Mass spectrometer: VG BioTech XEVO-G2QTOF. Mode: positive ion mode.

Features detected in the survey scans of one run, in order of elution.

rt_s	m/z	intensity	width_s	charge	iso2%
702	383.182	1.9e2	3	-	-
702	545.372	1.7e2	9	-	-
703	233.077	3.1e2	3	-	-
703	457.289	2.1e2	4	-	-
703	334.052	1.4e2	7	-	-
703	350.176	1.2e2	14	-	-
703	337.206	2.1e2	6	-	-
703	501.365	1.8e2	3	-	-
703	212.127	1.8e2	7	-	-
703	100.077	1.7e2	4	-	-
703	102.075	1.4e2	4	-	-
703	114.092	1.2e2	13	-	-
705	200.164	2.5e2	9	-	-
705	236.141	2.1e2	4	-	-
705	184.987	2.1e2	7	-	-
705	207.160	2.1e2	14	-	-
705	347.187	1.5e2	6	-	-
705	377.134	1.3e2	13	-	-
705	638.404	1.2e2	5	-	-
706	231.098	2.6e2	9	-	-
706	353.206	2.4e2	6	-	-
706	170.096	2.3e2	9	-	-
706	189.957	2.2e2	4	-	-
706	399.190	1.9e2	10	-	-
706	235.175	1.7e2	5	-	-
706	415.185	2.1e2	12	-	-
706	182.188	1.7e2	7	-	-
706	136.020	1.5e2	24	-	-
707	638.419	1.6e2	7	-	-
707	130.121	1.5e2	16	-	-
708	234.963	3.4e2	6	-	-
708	471.291	2.0e2	3	-	-
708	281.297	1.7e2	9	-	-
708	102.089	1.3e2	4	-	-
709	335.191	2.7e2	8	-	-
709	813.484	2.3e2	4	-	-
709	379.153	1.9e2	10	-	-
709	222.852	1.4e2	4	-	-
709	191.956	1.3e2	4	-	-
709	104.112	1.3e2	4	-	-
709	385.202	1.2e2	8	-	-
709	143.126	2.0e2	5	-	-
709	353.196	1.6e2	5	-	-
709	383.183	1.6e2	4	-	-
710	139.914	1.5e2	4	-	-
710	240.152	1.4e2	5	-	-
710	321.128	1.3e2	5	-	-
710	236.144	2.4e2	4	-	-
710	254.161	2.3e2	13	-	-
710	433.327	1.4e2	7	-	-
711	102.073	1.6e2	7	-	-
711	70.065	1.2e2	12	-	-
711	281.240	1.1e2	12	-	-
712	148.935	1.1e2	5	-	-
714	240.161	3.1e2	7	-	-
714	251.189	1.5e2	6	-	-
714	182.193	1.2e2	8	-	-
715	570.345	2.6e2	8	2	-
715	170.091	2.1e2	7	-	-
715	290.141	1.6e2	4	-	-
715	527.826	1.6e2	8	-	-
715	150.130	1.1e2	11	-	-
715	312.327	2.1e2	2	-	-
715	158.121	2.0e2	3	-	-
715	772.607	1.8e2	5	-	-
715	548.847	1.5e2	7	-	-
716	706.495	2.3e2	9	-	-
716	515.860	2.0e2	6	-	-
716	565.157	1.4e2	9	-	-
716	399.173	1.3e2	4	-	-
717	347.182	2.4e2	7	-	-
717	925.647	2.4e2	7	-	-
717	275.126	1.6e2	12	-	-
717	395.145	1.4e2	4	-	-
717	336.047	1.2e2	8	-	-
717	926.613	3.4e2	2	1	-
717	493.842	2.3e2	8	-	-
717	184.985	1.8e2	7	-	-
717	122.924	1.8e2	13	-	-
717	142.098	1.6e2	5	-	-
717	191.960	1.5e2	17	-	-
717	537.872	1.5e2	8	-	-
717	129.106	1.4e2	6	-	-
718	482.291	3.2e2	8	-	-
718	684.559	2.5e2	3	-	-
718	231.100	2.0e2	5	-	-
718	728.590	1.9e2	2	1	-
718	548.827	1.8e2	11	2	-
718	189.050	1.6e2	12	-	-
718	504.318	1.1e2	8	-	-
719	526.823	2.8e2	14	2	-
719	235.183	1.7e2	6	-	-
719	379.150	1.7e2	10	-	-
719	336.203	1.5e2	9	-	-
719	573.413	3.1e2	5	-	-
719	170.095	2.4e2	6	-	-
719	130.154	2.1e2	3	-	-
719	279.094	1.8e2	12	-	-
719	537.857	1.1e2	4	-	-
720	234.961	3.1e2	9	-	-
